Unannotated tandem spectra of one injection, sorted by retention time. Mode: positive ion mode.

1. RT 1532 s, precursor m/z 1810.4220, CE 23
strong (>30%): 276.0097 616.0179 802.0230 962.0115 980.2062

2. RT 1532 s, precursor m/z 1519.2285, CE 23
strong (>30%): 228.9584 228.9725 313.1059 384.4243

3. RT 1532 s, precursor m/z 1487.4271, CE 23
strong (>30%): 165.0809 239.9298 574.5188 597.8031

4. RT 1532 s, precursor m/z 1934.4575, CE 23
strong (>30%): 202.0895 228.9607 228.9761
medium (5-30%): 209.5408 231.5161 261.5478 315.7701 728.1555 899.1702 1158.4037 1173.9189

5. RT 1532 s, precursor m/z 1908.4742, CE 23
strong (>30%): 176.7806 203.0692 210.1411 340.5541 426.7861 802.6116 1092.3647 1115.5602 1627.7263

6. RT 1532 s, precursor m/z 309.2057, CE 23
strong (>30%): 202.0778
medium (5-30%): 56.9187 66.0811 126.9621 266.8694 307.2393

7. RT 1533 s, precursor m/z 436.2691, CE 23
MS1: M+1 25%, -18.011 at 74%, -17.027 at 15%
strong (>30%): 202.0779
medium (5-30%): 88.9783 172.1778 181.2294 293.1703 307.2802 341.8368 375.1427

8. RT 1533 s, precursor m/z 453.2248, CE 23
strong (>30%): 202.0781 453.2254
medium (5-30%): 75.9973 88.9784 111.1420 114.9419 115.8648 120.1322 135.9321 145.8904 175.1259 329.7211 414.2999

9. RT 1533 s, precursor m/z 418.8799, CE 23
strong (>30%): 202.0780
medium (5-30%): 87.0166 159.1219 369.7201

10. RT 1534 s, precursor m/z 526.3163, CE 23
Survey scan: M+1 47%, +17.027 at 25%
strong (>30%): 202.0777
medium (5-30%): 106.0143 149.1775 203.0850 213.1814 377.2405 385.3271 388.3636 449.4643 485.8679

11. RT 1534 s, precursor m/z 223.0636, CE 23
strong (>30%): 202.0781 223.0627
medium (5-30%): 102.1006 142.8749 145.9249 177.1597 203.0861 215.1259

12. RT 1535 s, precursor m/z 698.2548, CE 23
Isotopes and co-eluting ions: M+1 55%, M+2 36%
strong (>30%): 202.0776
medium (5-30%): 221.0842 251.1005 609.7955

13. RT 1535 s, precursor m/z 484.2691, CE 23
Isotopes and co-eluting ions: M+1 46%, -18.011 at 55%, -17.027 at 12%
strong (>30%): 202.0776 484.2751
medium (5-30%): 214.1965 228.9640 263.8741 283.8416 300.1934

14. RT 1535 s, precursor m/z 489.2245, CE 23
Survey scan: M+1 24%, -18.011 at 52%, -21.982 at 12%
strong (>30%): 202.0782 489.2252
medium (5-30%): 61.9674 145.9028
weak (<5%): 165.1807

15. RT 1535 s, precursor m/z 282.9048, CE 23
strong (>30%): 202.0781
medium (5-30%): 60.0396 126.1558 143.8281

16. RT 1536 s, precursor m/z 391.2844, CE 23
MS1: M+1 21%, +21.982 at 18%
strong (>30%): 60.0706 88.9781 228.9690 260.9732 318.3931 322.6635

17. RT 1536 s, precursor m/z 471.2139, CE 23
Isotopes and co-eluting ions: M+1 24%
strong (>30%): 471.2127
medium (5-30%): 166.1674 203.0975 299.2521 447.4256 451.2265

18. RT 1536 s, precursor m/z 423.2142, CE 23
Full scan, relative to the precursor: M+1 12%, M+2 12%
strong (>30%): 423.2136
medium (5-30%): 54.1621 56.8298 58.6300 72.2723 73.6094 75.8003 82.3433 83.2708 97.4745 161.5716 265.4536 282.1866
weak (<5%): 243.8348

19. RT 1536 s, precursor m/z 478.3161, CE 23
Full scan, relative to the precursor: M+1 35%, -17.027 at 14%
strong (>30%): 72.9177 136.1323 208.9692 227.7851 275.9870

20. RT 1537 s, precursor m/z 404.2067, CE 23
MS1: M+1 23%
strong (>30%): 60.0656 88.9783 113.1521 178.8176 198.9635

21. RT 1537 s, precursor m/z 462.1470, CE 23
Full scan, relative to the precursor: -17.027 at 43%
strong (>30%): 51.3230 52.3882 69.5472 71.4810 72.8747 83.1220 85.0668 171.5989 228.9671

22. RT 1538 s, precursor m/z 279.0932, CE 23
strong (>30%): 279.0934
medium (5-30%): 51.0114 60.0793 104.0476 152.0646 164.1805

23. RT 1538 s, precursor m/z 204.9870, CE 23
strong (>30%): 204.9872
medium (5-30%): 88.9782 201.9571 202.0896

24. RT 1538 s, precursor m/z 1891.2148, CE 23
strong (>30%): 564.2413 641.2065 1387.7399 1689.9336 1789.0885

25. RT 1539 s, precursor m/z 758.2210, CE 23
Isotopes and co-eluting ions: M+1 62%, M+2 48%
strong (>30%): 281.0506 299.0618 355.0695 359.0280 415.0366 429.0888 503.1063
medium (5-30%): 132.9780 149.0451 202.0894 202.8880 216.0887 221.0840 225.0434 239.0953 295.1020 296.8495 341.0172 537.1982 626.1386
weak (<5%): 379.4625

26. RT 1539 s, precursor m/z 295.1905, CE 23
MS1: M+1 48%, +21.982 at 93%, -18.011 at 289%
strong (>30%): 82.9603 88.9781 164.9211 195.1410 202.0895 228.9618 244.2759 281.0176

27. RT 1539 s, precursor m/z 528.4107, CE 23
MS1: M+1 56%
strong (>30%): 76.0312 80.9175 86.9176 94.8605 160.0008 177.1132 200.7663 228.9645

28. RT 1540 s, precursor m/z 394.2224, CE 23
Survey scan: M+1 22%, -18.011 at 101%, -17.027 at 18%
strong (>30%): 53.8623 54.8068 63.2442 73.5527 93.7531 117.7620 134.4724 147.3064 190.5664 196.2488 216.5173 271.8074 337.6751

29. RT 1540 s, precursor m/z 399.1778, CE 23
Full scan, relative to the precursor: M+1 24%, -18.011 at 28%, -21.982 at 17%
strong (>30%): 399.1777
weak (<5%): 50.9441 58.9118 124.1383 132.8798 138.8869 163.1824 228.9640 330.8741

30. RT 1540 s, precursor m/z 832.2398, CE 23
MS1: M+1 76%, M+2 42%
strong (>30%): 355.0695
medium (5-30%): 107.9672 118.9076 119.9708 184.0955 221.0838 228.9627 239.0946 281.0521 299.0612 312.1395 415.0375 429.0882 580.8293

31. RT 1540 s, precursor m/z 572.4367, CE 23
strong (>30%): 69.9098 148.8174 221.2349 228.9591 231.9266 310.1357 314.3237 366.3281

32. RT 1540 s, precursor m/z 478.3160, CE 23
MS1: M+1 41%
strong (>30%): 77.9888 91.9761 224.9111 313.1877 420.4490

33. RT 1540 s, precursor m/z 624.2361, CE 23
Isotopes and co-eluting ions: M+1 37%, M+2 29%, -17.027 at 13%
strong (>30%): 66.8962 82.0459 103.9128 202.0896 228.9642 295.1042 323.0505 389.9211 496.7777

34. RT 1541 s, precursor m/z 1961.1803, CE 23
strong (>30%): 162.3515 269.3278 385.8261 412.5733 515.0911 595.2717 1077.6410 1628.2488

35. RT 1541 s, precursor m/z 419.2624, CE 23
strong (>30%): 182.0027 194.8272 202.0897 225.8637

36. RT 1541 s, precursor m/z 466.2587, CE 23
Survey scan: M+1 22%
strong (>30%): 72.9859 79.0506 102.8854 103.1061 106.0263 144.0150 201.1365 202.0896 263.2444 287.7754

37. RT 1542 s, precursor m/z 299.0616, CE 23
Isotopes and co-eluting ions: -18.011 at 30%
strong (>30%): 103.1222 115.0081 141.8905 159.9522 225.1270 299.0627

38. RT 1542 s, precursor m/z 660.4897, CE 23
strong (>30%): 78.9174 93.9939 228.9674 280.9640 495.2024

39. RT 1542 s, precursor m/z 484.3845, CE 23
strong (>30%): 96.9363 107.8629 289.7228 298.9964 316.3696 386.9302 414.1941

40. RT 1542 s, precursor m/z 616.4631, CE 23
strong (>30%): 115.9793 120.0617 221.1391 228.9649 234.1671 431.9378 590.3587

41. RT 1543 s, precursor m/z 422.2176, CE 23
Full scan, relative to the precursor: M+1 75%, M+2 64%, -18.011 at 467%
strong (>30%): 202.0895 228.9637 228.9777
medium (5-30%): 67.9208 77.0272 133.0713 190.1081 238.8689 352.7396

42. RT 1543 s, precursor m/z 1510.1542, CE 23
strong (>30%): 178.4650 181.2939 357.3723 411.8121 416.7965 928.2186 1081.9772 1134.1298

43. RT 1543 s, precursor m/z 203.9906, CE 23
strong (>30%): 203.9906
medium (5-30%): 46.0153 75.9308 86.0726 152.9640

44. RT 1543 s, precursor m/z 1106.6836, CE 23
strong (>30%): 202.0893 210.8450 226.9275 458.1232 846.8473 1043.7106 1047.7006

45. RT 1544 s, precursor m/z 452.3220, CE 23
strong (>30%): 77.0517 89.0998 103.0672 181.8491 181.9005 202.0663 207.9417 216.1694 226.2361

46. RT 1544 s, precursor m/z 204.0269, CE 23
strong (>30%): 204.0271
medium (5-30%): 152.8474 198.1744

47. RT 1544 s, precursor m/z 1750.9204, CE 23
strong (>30%): 157.6254 167.1504 194.7014 223.3136 231.5385 245.5691 308.2313 330.2301 366.9690 417.9648 491.5627 524.4753

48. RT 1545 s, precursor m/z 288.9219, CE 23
strong (>30%): 77.9239 90.9768 91.0954 116.9039 119.0026 202.0895 220.9344 234.0203

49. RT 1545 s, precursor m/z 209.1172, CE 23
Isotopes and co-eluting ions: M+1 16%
strong (>30%): 135.0804 209.1173

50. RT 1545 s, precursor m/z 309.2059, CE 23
strong (>30%): 50.1371 52.5675 62.7318 64.4306 154.7170

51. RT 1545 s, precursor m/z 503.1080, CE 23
strong (>30%): 69.0868 110.9804 234.0307 281.0520 299.0620 415.0365

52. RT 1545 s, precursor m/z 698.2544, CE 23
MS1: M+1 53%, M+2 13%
strong (>30%): 75.0208 90.1277 110.0936 221.0850 295.1030 437.7223 474.1295 625.0371 669.8466

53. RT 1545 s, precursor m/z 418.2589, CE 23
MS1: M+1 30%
strong (>30%): 58.4377 66.2566 67.1816 69.7014 71.1797 87.3494 109.1954 125.6992 154.0750 359.6480

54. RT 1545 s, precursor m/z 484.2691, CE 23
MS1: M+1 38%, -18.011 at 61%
strong (>30%): 51.9373 228.9583 228.9731 250.1641 484.2755

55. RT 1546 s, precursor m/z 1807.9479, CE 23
strong (>30%): 150.2797 228.9687 380.4207 398.1721 581.9090 606.9077 794.7656 1317.4695

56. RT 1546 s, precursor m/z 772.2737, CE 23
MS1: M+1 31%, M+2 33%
strong (>30%): 80.9479 136.9977 228.9684 239.0952

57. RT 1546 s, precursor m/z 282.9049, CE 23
strong (>30%): 70.1753 94.9869 112.4635 127.6116 130.3035 165.5582 201.6418

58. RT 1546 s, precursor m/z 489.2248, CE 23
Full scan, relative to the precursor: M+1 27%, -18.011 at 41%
strong (>30%): 489.2251
medium (5-30%): 54.0473 69.9183 137.8632
weak (<5%): 135.9729 183.0233 278.3309

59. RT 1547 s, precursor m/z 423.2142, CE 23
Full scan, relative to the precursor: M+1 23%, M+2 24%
strong (>30%): 423.2141
medium (5-30%): 89.0596 246.7310 256.9839 278.1329 342.6654

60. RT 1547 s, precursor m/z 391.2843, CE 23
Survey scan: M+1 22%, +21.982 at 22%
strong (>30%): 202.0896 257.9625 276.9415 326.7177

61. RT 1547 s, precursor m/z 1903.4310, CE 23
strong (>30%): 186.2622 191.4053 193.7536 228.9676 234.4693 323.7083 343.5984 445.8887 445.9359 601.7498 603.6926 728.2504 1190.4565 1777.5215

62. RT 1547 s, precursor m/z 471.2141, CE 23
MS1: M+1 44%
strong (>30%): 471.2133
medium (5-30%): 90.8865 95.0923 112.8433 115.9376 116.9930 133.8304 286.2847 381.0425

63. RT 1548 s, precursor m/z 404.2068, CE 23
strong (>30%): 51.7850 80.9902 87.1926 89.5045 95.1985 102.1685 120.2372 182.6928 200.0595 350.6883

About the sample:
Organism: Homo sapiens
MS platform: Thermo Orbitrap Exploris 240
Treatment: HCMV infection (TB40/E-GFP)
Time: 72 hours post infection
Material: cultured fibroblast cells
Strain: HFF-hTERT fibroblasts
Sample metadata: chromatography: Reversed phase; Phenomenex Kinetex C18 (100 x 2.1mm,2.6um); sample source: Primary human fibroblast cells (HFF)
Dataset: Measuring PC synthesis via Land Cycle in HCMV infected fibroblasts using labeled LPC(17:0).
